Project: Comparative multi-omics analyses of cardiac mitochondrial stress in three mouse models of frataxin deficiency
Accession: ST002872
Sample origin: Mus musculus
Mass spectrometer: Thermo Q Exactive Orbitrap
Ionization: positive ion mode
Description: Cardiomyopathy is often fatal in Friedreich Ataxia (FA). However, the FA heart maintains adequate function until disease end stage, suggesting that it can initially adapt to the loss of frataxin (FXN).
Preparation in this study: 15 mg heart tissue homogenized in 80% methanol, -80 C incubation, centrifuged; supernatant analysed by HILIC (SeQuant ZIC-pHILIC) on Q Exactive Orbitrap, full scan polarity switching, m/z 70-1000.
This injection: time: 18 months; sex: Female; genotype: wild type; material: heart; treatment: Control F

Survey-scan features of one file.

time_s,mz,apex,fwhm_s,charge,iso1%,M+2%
685,148.053,1.1e6,16,-,-,-
686,147.076,6.6e6,53,-,-,-
686,330.073,4.9e6,10,1,11,4
687,83.060,4.2e6,170,-,-,-
687,156.077,3.2e6,38,1,8,-
688,186.053,9.3e5,16,-,-,-
690,114.091,1.8e6,5,-,-,-
691,148.060,3.3e8,13,1,6,1
691,130.050,4.2e7,14,1,5,1
691,102.055,5.1e6,12,1,5,-
691,171.076,4.7e6,14,1,8,-
691,84.044,3.6e6,10,1,5,-
691,149.058,1.3e6,13,-,-,-
692,268.104,1.2e6,239,1,14,-
693,212.095,6.0e6,29,-,-,-
693,435.128,2.5e6,11,1,15,4
693,310.113,1.3e6,11,1,14,-
693,137.071,1.2e6,12,-,-,-
693,148.068,1.1e6,11,-,-,-
693,295.113,8.8e5,13,1,11,-
693,148.051,6.2e5,7,-,-,-
694,288.075,5.9e6,13,1,8,4
694,171.149,3.0e6,17,-,-,-
694,310.056,1.2e6,13,1,12,-
694,270.064,8.6e5,13,1,7,-
694,333.060,5.9e5,13,-,-,-
697,768.122,1.2e6,17,1,29,-
700,231.097,3.3e6,15,1,9,-
700,162.076,1.6e6,13,1,7,-
702,489.115,5.5e6,12,1,15,3
704,511.097,6.1e5,15,1,16,-
705,134.045,2.6e7,14,1,4,1
705,88.039,1.8e6,14,1,4,-
705,116.034,1.6e6,14,1,4,-
705,293.084,5.8e5,16,1,12,-
705,157.061,5.6e5,14,1,8,-
706,104.071,1.2e6,345,-,-,-
709,114.091,1.9e6,124,-,-,-
709,276.119,9.2e5,12,1,12,-
709,305.029,5.9e5,12,-,-,-
710,249.063,1.3e6,17,1,10,-
713,137.071,2.0e6,46,1,7,-
714,118.086,2.5e6,127,-,-,-
714,206.152,9.2e5,31,2,23,-
715,233.150,1.2e6,7,1,10,-
716,142.026,1.6e6,4,-,-,-
720,384.115,3.3e6,10,1,15,2
721,202.071,8.2e5,10,1,8,-
721,262.103,5.4e5,12,1,12,-
723,242.079,6.9e5,11,1,8,-
724,142.026,9.5e6,14,1,2,1
724,140.011,3.6e6,12,1,2,2
724,98.984,1.8e6,11,-,-,-
724,190.047,1.4e6,12,1,3,-
725,173.021,2.0e7,14,1,3,1
725,345.035,3.7e6,11,1,7,3
725,171.149,2.7e6,22,-,-,-
725,195.003,2.1e6,15,1,3,-
725,314.040,2.0e6,11,1,5,-
725,342.139,8.6e5,17,1,14,-
725,283.045,7.7e5,11,-,-,-
725,214.047,5.7e5,17,-,-,-
728,560.079,1.2e6,12,1,16,4
730,450.128,6.0e5,15,1,17,-
731,353.062,6.4e5,10,-,-,-
736,325.043,1.2e6,12,1,10,-
736,423.079,9.8e5,10,1,9,-
738,212.043,2.3e7,14,1,4,-
738,639.072,7.7e5,10,1,18,-
739,257.089,2.0e6,15,1,7,-
741,428.037,1.5e7,21,1,11,3
742,245.042,1.1e6,14,1,6,-
744,241.049,1.4e6,15,1,7,4
746,171.149,2.5e6,21,-,-,-
746,147.076,2.4e6,39,-,-,-
746,608.089,1.2e6,14,1,19,5
750,250.092,9.0e5,12,1,10,-
750,242.642,8.4e5,14,2,22,-
751,447.067,1.5e6,14,1,13,4
751,371.036,6.1e5,13,-,-,-
752,349.054,9.7e6,14,1,10,2
752,204.087,4.9e6,9,1,9,1
752,186.076,1.3e6,10,1,10,-
752,138.055,1.0e6,11,1,10,-
752,342.139,8.7e5,12,1,12,-
754,137.046,4.1e6,14,1,6,-
755,300.084,5.8e5,12,1,10,-
756,324.059,9.9e5,18,1,11,-
757,205.118,1.7e6,12,1,9,-
760,192.032,6.5e5,12,1,6,-
760,416.860,5.3e5,14,-,-,-
761,171.149,2.4e6,7,-,-,-
770,171.149,2.5e6,14,-,-,-
770,291.130,7.8e5,13,1,10,-
772,243.026,8.9e5,18,1,7,-
772,175.144,6.1e5,21,1,9,-
773,261.037,1.1e6,15,1,6,-
773,283.019,9.4e5,16,-,-,-
791,171.113,6.3e5,380,-,-,-
792,203.150,2.7e6,23,-,-,-
794,301.152,6.4e5,18,1,10,-
797,171.149,2.7e6,12,-,-,-
799,364.065,5.5e6,15,1,10,2
799,386.047,6.6e5,16,1,10,-
800,152.057,6.5e5,16,-,-,-
804,584.089,9.2e5,14,1,17,5
804,405.009,7.0e5,16,1,10,-
805,243.026,5.4e5,15,1,7,-
806,171.149,2.5e6,8,-,-,-
806,278.063,1.2e6,15,1,7,-
806,261.037,1.1e6,16,1,7,-
806,225.016,5.4e5,16,1,7,-
808,283.019,7.5e5,18,-,-,-
815,171.149,2.5e6,60,-,-,-
816,114.066,3.4e6,43,-,-,-
816,508.003,1.5e6,25,1,11,4
819,118.086,2.4e6,226,-,-,-
820,179.128,1.8e6,14,2,16,-
822,357.249,4.7e6,25,1,17,2
829,635.141,8.3e5,19,1,24,10
832,613.159,9.7e6,15,1,25,9
833,189.160,1.3e7,19,1,9,-
833,122.081,7.1e6,159,-,-,-
833,112.087,5.2e5,56,1,6,-
834,136.062,4.2e6,221,-,-,-
853,667.083,1.1e6,18,1,20,7
857,191.139,1.1e6,18,1,9,-
859,114.066,3.5e6,5,-,-,-
859,114.091,1.8e6,5,-,-,-
860,132.077,7.4e6,40,-,-,-
860,291.082,6.4e5,14,1,11,-
865,114.066,2.7e6,15,-,-,-
868,114.091,1.8e6,15,-,-,-
877,338.030,1.5e6,15,1,7,4
878,161.128,1.3e6,8,-,-,-
879,114.066,2.6e6,8,-,-,-
887,171.149,2.5e6,35,-,-,-
887,161.128,2.5e6,18,1,7,-
888,123.055,4.5e6,78,-,-,-
888,114.091,1.9e6,92,-,-,-
897,102.128,2.6e6,240,-,-,-
897,88.112,2.2e6,366,-,-,-
897,74.096,8.3e5,386,-,-,-
901,114.066,2.8e6,21,-,-,-
901,181.028,1.3e6,278,-,-,-
902,246.181,8.5e6,23,1,12,-
902,113.107,6.9e5,293,-,-,-
913,171.149,2.5e6,19,-,-,-
918,132.077,7.2e6,5,1,5,-
918,126.022,6.4e5,5,-,-,-
919,464.081,1.9e6,17,1,16,3
920,123.055,4.3e6,23,-,-,-
937,171.149,2.4e6,10,-,-,-
942,123.055,4.2e6,119,-,-,-
942,171.149,2.4e6,5,-,-,-
948,130.086,4.8e6,21,1,6,-
949,147.113,2.5e7,21,1,7,-
949,158.165,5.6e5,63,1,10,-
962,132.077,5.6e6,5,1,4,-
962,114.066,4.2e6,63,-,-,-
962,102.128,2.6e6,144,-,-,-
972,114.091,1.8e6,31,-,-,-
973,114.066,2.5e6,17,-,-,-
973,222.055,6.3e5,274,-,-,-
975,175.119,2.8e7,27,1,6,-
980,171.149,2.4e6,14,-,-,-
980,197.101,8.0e5,26,1,6,-
986,171.149,2.3e6,22,-,-,-
994,114.066,2.2e6,14,-,-,-
1001,114.066,2.0e6,5,-,-,-
1011,114.091,1.8e6,14,-,-,-
1012,171.149,2.2e6,13,-,-,-
1014,114.066,2.1e6,14,-,-,-
1023,171.149,2.2e6,9,-,-,-
1023,126.022,6.5e5,5,-,-,-
1029,132.077,1.1e7,5,1,4,-
1029,114.066,5.5e6,18,-,-,-
1029,114.091,1.9e6,20,-,-,-
1029,126.022,1.4e6,5,-,-,-
1029,147.076,8.8e5,5,-,-,-
1029,162.112,6.0e5,5,-,-,-
1033,186.034,7.0e5,151,-,-,-
1034,171.149,2.3e6,17,-,-,-
1034,227.061,6.0e5,188,1,10,-
